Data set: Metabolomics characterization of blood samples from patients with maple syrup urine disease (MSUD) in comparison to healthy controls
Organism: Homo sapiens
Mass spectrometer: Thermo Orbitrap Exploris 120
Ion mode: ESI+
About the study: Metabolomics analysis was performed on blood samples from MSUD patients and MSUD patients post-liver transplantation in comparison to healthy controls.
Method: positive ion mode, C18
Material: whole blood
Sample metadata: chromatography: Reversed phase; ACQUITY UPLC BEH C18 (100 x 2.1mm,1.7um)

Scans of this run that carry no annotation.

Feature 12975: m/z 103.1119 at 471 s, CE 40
{62.024|38 71.030|100 72.029|3 80.035|8 82.014|31 83.015|4 100.024|36 101.026|4}

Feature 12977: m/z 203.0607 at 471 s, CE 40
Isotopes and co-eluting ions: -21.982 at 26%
{58.998|12 59.999|6 60.951|24 60.996|5 78.961|56 84.960|6 96.972|9 100.025|7 100.976|9 101.950|8 101.977|48 102.979|6 117.039|14 118.041|8 118.987|11 119.037|7 119.054|7 119.987|100 120.057|5 120.989|8 128.971|6 136.996|11 137.998|30 139.019|17 143.004|7 146.981|11 156.971|7 157.030|11 157.071|6 162.033|13 164.992|13 174.976|7 179.989|5 180.044|13 180.960|16 192.986|31}

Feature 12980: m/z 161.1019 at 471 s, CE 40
{58.998|43 59.955|9 59.999|13 60.951|34 60.996|7 68.983|7 76.964|9 77.009|10 77.965|16 78.961|57 82.015|6 83.015|5 84.012|6 86.994|5 96.972|13 99.029|11 100.982|7 101.026|12 101.977|49 102.022|6 110.008|10 117.040|28 118.041|11 118.991|14 119.038|16 119.056|12 119.988|100 120.024|10 120.057|6 120.990|6 128.019|21 133.036|10 133.065|27 135.051|7 137.998|30 157.071|10}

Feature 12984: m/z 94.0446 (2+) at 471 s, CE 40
{53.019|3 62.024|77 62.525|14 63.023|13 71.030|100 71.530|19 72.028|19 82.014|16 100.024|8}

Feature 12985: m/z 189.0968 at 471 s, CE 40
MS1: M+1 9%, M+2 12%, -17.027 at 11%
{68.983|51 69.983|7 86.993|100 87.994|12 105.003|76 106.004|9 123.014|5 129.040|4 147.050|36 148.051|7 165.061|6}

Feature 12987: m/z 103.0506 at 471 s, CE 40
{62.024|40 71.029|100 80.035|7 82.014|34 83.015|4 100.024|35 101.026|4}

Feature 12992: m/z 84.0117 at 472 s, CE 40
{63.023|45 72.028|100 81.034|3 84.012|10}

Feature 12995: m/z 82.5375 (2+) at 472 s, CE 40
{55.055|6 62.024|54 62.525|9 63.023|6 71.030|100 71.530|18 72.028|14 100.025|11}

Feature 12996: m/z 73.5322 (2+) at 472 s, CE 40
{55.055|4 62.024|45 62.525|7 63.023|6 71.030|100 71.530|15 72.028|11 80.035|5 82.014|18 100.025|18}

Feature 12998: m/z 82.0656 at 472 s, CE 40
{55.055|6 62.024|65 71.030|100}

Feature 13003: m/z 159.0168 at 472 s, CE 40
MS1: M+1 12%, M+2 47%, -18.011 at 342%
{56.943|6 58.954|43 58.998|27 76.964|59 77.009|5 82.014|18 84.960|4 94.974|13 99.029|19 99.980|50 100.024|23 100.981|4 113.964|18 117.040|47 117.990|100 118.040|9 118.992|8 119.037|3 119.055|15 135.050|10 136.001|30 137.001|4 137.021|4 137.067|5 140.055|6 141.005|3 155.033|4}

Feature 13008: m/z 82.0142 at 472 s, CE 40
{55.055|4 62.024|61 71.029|100 82.014|15}

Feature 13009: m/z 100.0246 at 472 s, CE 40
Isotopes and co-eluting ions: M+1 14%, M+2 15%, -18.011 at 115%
{55.055|5 58.954|100 58.998|5 59.955|12 82.014|25 83.015|4 88.004|14 89.002|5 100.024|37}

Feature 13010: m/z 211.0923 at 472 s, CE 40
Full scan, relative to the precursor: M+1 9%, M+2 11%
{68.983|50 69.984|4 82.014|22 86.993|61 87.994|7 100.025|13 105.003|38 106.005|4 110.009|33 111.010|6 123.012|4 128.019|100 128.040|6 129.020|14 129.040|4 146.029|7 147.008|3 147.050|59 148.051|4 164.947|5 164.990|7 165.061|11 170.065|14 182.957|11 183.956|3 192.941|5}

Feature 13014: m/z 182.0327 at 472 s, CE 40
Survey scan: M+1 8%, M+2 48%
{56.943|22 58.954|12 58.998|14 72.938|18 74.953|5 77.039|4 82.014|22 90.948|3 95.049|4 97.969|24 99.030|8 99.980|27 100.025|28 100.981|4 105.034|65 113.964|100 116.988|4 117.040|16 117.990|51 118.035|5 118.991|5 119.055|9 131.974|9 134.999|6 135.050|3 136.001|16 137.066|4 140.056|10 141.005|5 141.958|31 142.071|5 144.983|3 159.968|11 162.994|8}

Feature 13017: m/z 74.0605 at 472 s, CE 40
{62.024|41 62.525|7 63.023|6 71.030|100 71.530|16 72.028|15 74.060|41}

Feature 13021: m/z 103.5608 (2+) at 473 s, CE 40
{62.024|30 62.525|6 63.023|3 71.029|100 71.530|20 72.028|12 73.532|4 80.035|7 80.536|6 82.014|26 82.538|5 83.015|3 84.011|3 100.025|41 101.026|6 102.022|5 118.035|5}

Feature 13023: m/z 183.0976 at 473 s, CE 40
{56.943|24 58.998|14 72.938|16 74.954|4 77.039|4 82.014|25 97.969|23 98.978|3 99.029|9 100.024|30 101.026|4 101.977|10 105.034|64 106.037|5 113.964|100 114.966|3 116.989|4 117.040|19 118.035|5 118.992|6 119.019|4 119.055|11 119.988|16 131.974|11 134.999|5 135.051|3 137.066|5 137.998|5 140.055|11 141.958|27 142.071|4 144.983|4 158.067|3 159.969|14 162.994|6 172.978|3}

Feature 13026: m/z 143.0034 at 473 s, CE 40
{58.943|4 58.998|6 59.999|17 60.951|49 60.996|21 61.951|8 78.009|4 79.006|7 83.015|13 84.011|12 84.960|9 98.060|5 98.096|5 101.025|19 101.977|44 102.022|15 102.978|6 116.973|5 118.041|9 119.036|13 119.988|100 120.988|12 137.998|30 138.999|5}

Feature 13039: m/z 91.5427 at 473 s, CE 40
{56.965|19 57.017|11 62.024|14 65.039|28 66.022|15 70.998|14 71.029|56 72.028|14 72.937|19 73.047|76 80.036|18 82.014|100 83.015|18 84.011|17}

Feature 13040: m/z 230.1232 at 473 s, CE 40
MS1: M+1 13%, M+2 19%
{68.983|63 73.930|7 82.015|12 84.960|48 86.993|100 87.994|16 100.025|9 105.003|61 110.009|26 128.019|47 129.041|12 131.056|9 142.105|8 147.050|88 148.051|17 165.061|18 170.068|18 183.959|11 184.957|12 190.990|22 206.922|15 207.974|10 224.934|23}

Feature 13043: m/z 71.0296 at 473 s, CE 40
{55.055|20 57.058|6 62.024|37 62.525|4 63.023|5 71.030|100}

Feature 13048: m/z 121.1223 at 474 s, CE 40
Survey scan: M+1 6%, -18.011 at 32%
{65.039|74 93.070|100 103.055|33 105.070|52 107.073|47}

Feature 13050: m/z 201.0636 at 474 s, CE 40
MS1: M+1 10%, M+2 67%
{58.954|24 58.999|14 76.964|62 77.965|8 82.014|7 94.975|9 97.969|7 98.978|20 99.030|10 99.980|57 100.025|9 113.964|21 116.988|25 117.039|17 117.990|100 118.943|11 118.991|12 119.056|12 126.973|11 134.999|18 136.001|34 137.022|20 141.007|12 141.958|14 144.982|18 154.967|7 155.037|14 155.042|14 156.038|66 157.072|7 160.036|12 162.993|27 172.978|22 178.047|13 190.988|60 191.989|15}

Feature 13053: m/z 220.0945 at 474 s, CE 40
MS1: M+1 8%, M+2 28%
{58.954|20 76.964|100 77.965|10 84.960|16 94.975|15 99.980|35 100.976|11 116.987|7 117.990|55 118.989|16 136.000|19 136.999|14 137.020|44 145.985|15 146.982|10 155.031|34 155.968|9 156.966|7 160.037|16 163.995|12 164.990|14 173.980|18 174.976|27 178.050|16 191.991|38 192.984|41 197.080|9 201.974|62 202.970|57 205.161|12}

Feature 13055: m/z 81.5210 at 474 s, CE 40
{62.024|58 71.030|100 79.055|4}

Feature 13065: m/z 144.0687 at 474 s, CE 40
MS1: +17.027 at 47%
{60.996|43 62.948|14 68.982|49 79.006|11 84.012|13 84.960|100 86.993|31 97.014|11 98.096|16 99.030|13 102.022|16 103.955|9 105.002|11 115.024|13 117.040|70 119.037|19 120.965|10 120.988|20 121.965|29 121.985|31 122.019|14 127.023|9 135.050|26}

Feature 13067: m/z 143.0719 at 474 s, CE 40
{58.999|8 59.999|14 60.951|52 60.996|24 68.016|6 79.007|8 83.016|9 84.012|13 84.960|8 98.061|8 98.098|10 101.026|16 101.977|39 102.022|12 118.041|17 119.037|15 119.988|100 120.988|13 137.997|36}

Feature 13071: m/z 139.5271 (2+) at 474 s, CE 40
{54.948|5 56.965|9 57.936|8 58.954|10 68.245|5 69.034|15 82.014|8 83.049|6 84.960|4 98.961|8 99.029|32 99.981|9 100.025|10 111.968|6 116.972|48 117.010|7 117.040|100 117.991|24 128.020|8 135.050|23 136.001|7}

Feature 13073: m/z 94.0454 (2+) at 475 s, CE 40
{62.024|63 62.525|10 63.023|8 71.030|100 71.530|18 72.028|15 80.035|3 82.014|11 100.025|8}
